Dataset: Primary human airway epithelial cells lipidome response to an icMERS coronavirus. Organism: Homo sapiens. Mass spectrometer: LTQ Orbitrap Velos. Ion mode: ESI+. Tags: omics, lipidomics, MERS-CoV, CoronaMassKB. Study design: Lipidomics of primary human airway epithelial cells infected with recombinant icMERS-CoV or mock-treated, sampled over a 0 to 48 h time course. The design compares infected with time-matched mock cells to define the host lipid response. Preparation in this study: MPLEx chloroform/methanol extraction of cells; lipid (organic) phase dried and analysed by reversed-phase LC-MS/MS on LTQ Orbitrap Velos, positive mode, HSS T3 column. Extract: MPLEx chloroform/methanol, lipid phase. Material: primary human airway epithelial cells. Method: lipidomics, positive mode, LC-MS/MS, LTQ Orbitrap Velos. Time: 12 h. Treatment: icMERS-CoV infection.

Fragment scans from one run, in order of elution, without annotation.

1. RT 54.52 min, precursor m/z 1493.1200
M/Z | RelativeIntensity
732.6846 | 57.9
733.6757 | 86.7
734.6758 | 58.2
735.6201 | 11.6
747.7090 | 15.0
758.7200 | 48.3
759.6877 | 100.0
760.6866 | 75.1
761.7062 | 15.9
773.7107 | 13.7

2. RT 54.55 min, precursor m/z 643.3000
M/Z | RelativeIntensity
267.1967 | 32.8
268.3368 | 8.4
269.2760 | 10.0
340.0797 | 6.3
341.0041 | 7.0
342.1085 | 20.7
624.6666 | 3.2
626.2446 | 100.0
627.0939 | 2.8

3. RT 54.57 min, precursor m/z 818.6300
M/Z | RelativeIntensity
184.1425 | 15.8
605.9633 | 16.5
631.7487 | 17.9
633.7400 | 100.0
732.7195 | 38.2
733.7903 | 25.4
759.7681 | 24.0
760.8132 | 17.3
800.8114 | 38.6
801.8110 | 19.8

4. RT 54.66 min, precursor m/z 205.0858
M/Z | RelativeIntensity
106.8886 | 35.8
106.8947 | 40.3
107.0859 | 57.6
121.1016 | 82.7
135.1159 | 79.9
149.1320 | 51.3
163.1102 | 64.4
190.0774 | 100.0
193.8923 | 38.7
203.0855 | 92.0

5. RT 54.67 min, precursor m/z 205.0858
M/Z | RelativeIntensity
105.1005 | 4.7
111.0529 | 4.1
121.1249 | 10.2
130.1053 | 9.2
131.0440 | 6.1
147.1506 | 5.2
149.0712 | 100.0
161.2050 | 11.6
187.1679 | 12.6
188.1733 | 53.4

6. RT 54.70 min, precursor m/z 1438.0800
M/Z | RelativeIntensity
704.5472 | 4.0
705.7117 | 15.2
706.6583 | 86.0
720.6666 | 11.1
732.6523 | 100.0
733.6753 | 13.3
746.6985 | 16.7
915.7063 | 21.2
916.7234 | 10.9
1379.2551 | 4.7

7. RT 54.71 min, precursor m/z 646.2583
M/Z | RelativeIntensity
283.1713 | 3.8
308.3094 | 2.2
342.4184 | 2.1
364.3583 | 16.1
588.4816 | 1.2
627.7391 | 6.1
628.6465 | 18.4
629.6235 | 9.5
637.3971 | 2.1
646.2583 | 100.0

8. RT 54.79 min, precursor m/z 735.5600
M/Z | RelativeIntensity
125.0001 | 2.5
184.0737 | 100.0
185.0773 | 32.0
186.0780 | 22.4
187.0814 | 2.7

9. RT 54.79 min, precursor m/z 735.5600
M/Z | RelativeIntensity
184.0740 | 100.0
185.0488 | 31.6
186.0511 | 18.5

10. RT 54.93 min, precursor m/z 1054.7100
M/Z | RelativeIntensity
549.6295 | 22.1
550.6537 | 15.7
574.4893 | 5.3
695.0516 | 8.5
697.5969 | 6.4
732.9639 | 5.6
844.6382 | 5.2
872.2080 | 6.2
892.8087 | 12.2
1036.9561 | 100.0

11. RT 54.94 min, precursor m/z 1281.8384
M/Z | RelativeIntensity
571.4923 | 12.4
666.6783 | 10.7
758.8218 | 100.0
760.8073 | 10.4
989.0686 | 10.7
990.9991 | 11.7
1205.7499 | 18.8
1222.2764 | 28.2
1223.1237 | 12.1
1264.1857 | 22.1

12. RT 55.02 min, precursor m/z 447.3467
M/Z | RelativeIntensity
85.0886 | 15.8
141.1024 | 48.8
149.0224 | 5.4
289.1281 | 100.0
307.2239 | 26.1
431.1913 | 3.6

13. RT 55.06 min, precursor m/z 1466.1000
M/Z | RelativeIntensity
706.6438 | 13.7
707.7351 | 15.9
732.6927 | 94.2
733.6891 | 100.0
734.6860 | 29.7
746.7065 | 12.5
747.7196 | 16.6
758.7301 | 13.8
759.7349 | 20.2
916.8167 | 7.0

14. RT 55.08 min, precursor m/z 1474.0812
M/Z | RelativeIntensity
715.7343 | 6.8
716.7072 | 35.4
717.7170 | 54.2
732.7134 | 9.8
743.7377 | 7.9
758.7529 | 100.0
759.7874 | 35.1
760.7971 | 11.8
772.8901 | 11.7
941.7853 | 79.9

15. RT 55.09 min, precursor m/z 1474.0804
M/Z | RelativeIntensity
714.9978 | 8.0
715.7568 | 9.3
716.7026 | 47.0
730.7459 | 11.5
742.7654 | 7.6
758.7096 | 100.0
759.7379 | 23.4
760.7920 | 8.6
772.7530 | 10.4
941.8745 | 7.9

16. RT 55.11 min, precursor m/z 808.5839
M/Z | RelativeIntensity
184.0589 | 100.0
621.6318 | 3.5
625.5964 | 2.8
628.8007 | 10.8
646.8472 | 2.8
649.5922 | 3.8
650.5461 | 5.1
733.7262 | 3.3
749.5874 | 12.8
790.8055 | 3.5

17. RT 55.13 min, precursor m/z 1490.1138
M/Z | RelativeIntensity
732.6683 | 94.2
746.6749 | 17.7
758.6512 | 100.0
772.7026 | 13.2
915.7939 | 4.7
941.7334 | 6.7
1431.2271 | 7.3

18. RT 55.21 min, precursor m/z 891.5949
M/Z | RelativeIntensity
631.7091 | 12.5
758.8075 | 6.2
759.7396 | 27.3
760.7159 | 100.0

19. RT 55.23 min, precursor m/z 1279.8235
M/Z | RelativeIntensity
432.3279 | 10.3
567.6045 | 8.4
583.8348 | 10.8
603.7031 | 12.8
645.2924 | 7.1
758.7958 | 25.7
987.9365 | 42.8
988.9318 | 100.0
1158.1270 | 15.8
1261.9885 | 11.2

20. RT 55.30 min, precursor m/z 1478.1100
M/Z | RelativeIntensity
720.7194 | 74.6
732.7976 | 4.5
734.7765 | 13.6
746.7086 | 5.9
758.7111 | 100.0
759.6960 | 3.8
772.7139 | 14.6
903.7340 | 5.4
941.7932 | 5.0
1419.3103 | 6.4

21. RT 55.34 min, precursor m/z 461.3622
M/Z | RelativeIntensity
85.0642 | 23.0
99.1359 | 30.2
141.0539 | 62.0
155.1568 | 43.2
289.1586 | 100.0
303.1613 | 83.0
307.2005 | 37.6
321.2357 | 37.4
443.4541 | 29.4
444.3869 | 8.0

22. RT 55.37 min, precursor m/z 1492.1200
M/Z | RelativeIntensity
732.6564 | 78.3
733.6582 | 84.9
734.6653 | 24.5
746.7709 | 9.5
747.7097 | 18.1
758.6656 | 83.8
759.6865 | 100.0
760.6632 | 30.7
772.7366 | 14.2
773.7092 | 14.0

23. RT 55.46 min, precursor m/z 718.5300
M/Z | RelativeIntensity
184.0930 | 11.8
575.6718 | 9.9
576.7024 | 25.6
577.6521 | 100.0
578.5922 | 2.2

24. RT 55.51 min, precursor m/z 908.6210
M/Z | RelativeIntensity
429.2321 | 70.7
431.2633 | 58.7
597.7984 | 40.8
601.5301 | 62.3
606.5699 | 49.5
648.6783 | 69.7
730.5762 | 39.2
856.4808 | 40.1
890.7527 | 100.0
899.6643 | 42.8

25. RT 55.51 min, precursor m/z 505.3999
M/Z | RelativeIntensity
283.1344 | 20.0
354.3180 | 21.0
364.3897 | 10.9
385.4702 | 25.8
386.4037 | 10.4
417.0399 | 11.2
459.5332 | 23.7
477.3690 | 11.5
487.5764 | 100.0
497.0028 | 12.3

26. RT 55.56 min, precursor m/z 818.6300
M/Z | RelativeIntensity
184.0364 | 7.6
631.6738 | 11.2
632.7435 | 15.7
633.6967 | 100.0
759.6709 | 3.1
760.7231 | 2.9
800.7578 | 3.9

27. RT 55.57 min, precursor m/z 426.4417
M/Z | RelativeIntensity
102.1154 | 12.1
268.3362 | 13.4
356.3923 | 26.0
367.3727 | 10.2
369.3258 | 13.9
381.3670 | 9.2
385.2982 | 19.6
408.4249 | 100.0
409.3935 | 81.5
417.8352 | 11.4

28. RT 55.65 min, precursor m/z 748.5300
M/Z | RelativeIntensity
184.0921 | 36.4
185.1365 | 8.8
186.1975 | 3.3
359.3768 | 20.9
388.3559 | 3.2
390.3661 | 100.0
586.8264 | 4.7
607.6283 | 4.1
624.7850 | 3.7
730.6826 | 18.9

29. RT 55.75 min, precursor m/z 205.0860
M/Z | RelativeIntensity
109.1461 | 4.8
127.1160 | 9.1
134.0446 | 4.0
145.1586 | 8.7
146.0525 | 8.8
147.0327 | 10.4
149.0754 | 100.0
164.0380 | 9.7
187.2250 | 57.8
188.2007 | 17.3

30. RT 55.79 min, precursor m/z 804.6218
M/Z | RelativeIntensity
184.0811 | 16.2
584.7402 | 5.6
605.7672 | 29.6
619.8005 | 42.4
621.7321 | 17.5
745.0050 | 16.7
745.6746 | 100.0
746.8318 | 8.9
761.6791 | 5.3
786.6747 | 26.0
